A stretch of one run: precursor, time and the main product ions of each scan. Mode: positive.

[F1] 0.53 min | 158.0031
**major, over 50%** 125.0026 106.9920 97.0077
**moderate, 10 to 50%** 78.9972

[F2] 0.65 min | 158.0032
**major, over 50%** 125.0026 106.9920 97.0077
**moderate, 10 to 50%** 78.9973
**minor, up to 10%** 84.9599

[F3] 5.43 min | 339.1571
**major, over 50%** 339.1577 142.9387
**minor, up to 10%** 81.0702

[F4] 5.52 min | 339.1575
**major, over 50%** 339.1577 142.9387
**minor, up to 10%** 95.0852

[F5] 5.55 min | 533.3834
**major, over 50%** 408.3687 363.3109
**moderate, 10 to 50%** 89.0598
**minor, up to 10%** 195.1228 133.0860

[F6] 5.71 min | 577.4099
**major, over 50%** 452.3953 407.3372
**moderate, 10 to 50%** 133.0860 89.0586
**minor, up to 10%** 497.4234 239.1493

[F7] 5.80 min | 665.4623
**major, over 50%** 540.4473
**moderate, 10 to 50%** 495.3889 133.0861 89.0598
**minor, up to 10%** 327.2021 177.1116

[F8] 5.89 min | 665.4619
**major, over 50%** 540.4471
**moderate, 10 to 50%** 495.3890 133.0858 89.0598
**minor, up to 10%** 177.1126

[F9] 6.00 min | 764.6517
**major, over 50%** 677.5837 575.5156 561.4992 420.3840 360.3627
**moderate, 10 to 50%** 617.5245 603.5082 599.5214 423.3929 419.4011 84.0810
**minor, up to 10%** 635.5309 593.5285 585.4976 579.5092 571.5168 489.4020 465.4077 449.3753 447.3998 378.3739 377.3886 362.3766 308.3322 153.1272 130.0865

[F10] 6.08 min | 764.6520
**major, over 50%** 677.5836 575.5156 420.3839 360.3627
**moderate, 10 to 50%** 617.5266 599.5126 593.5274 423.3950 419.4005 84.0810
**minor, up to 10%** 589.5296 561.5007 465.4052 378.3759 362.3789 308.3294 153.1281 130.0862

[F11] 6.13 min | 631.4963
**major, over 50%** 474.3138
**moderate, 10 to 50%** 586.4396 530.3757 418.2505 362.1886
**minor, up to 10%** 306.1267

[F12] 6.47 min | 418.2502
**major, over 50%** 201.1122 129.0547
**moderate, 10 to 50%** 401.2174 373.2023 329.1593 261.2192 183.1017 147.0652 111.0441 101.0598
**minor, up to 10%** 255.1595 83.0493

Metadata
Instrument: Q Exactive
Study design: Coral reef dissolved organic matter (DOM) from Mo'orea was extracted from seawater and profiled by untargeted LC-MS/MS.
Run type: blank
Method: Q Exactive LC-MS/MS, PPL extract
Dataset: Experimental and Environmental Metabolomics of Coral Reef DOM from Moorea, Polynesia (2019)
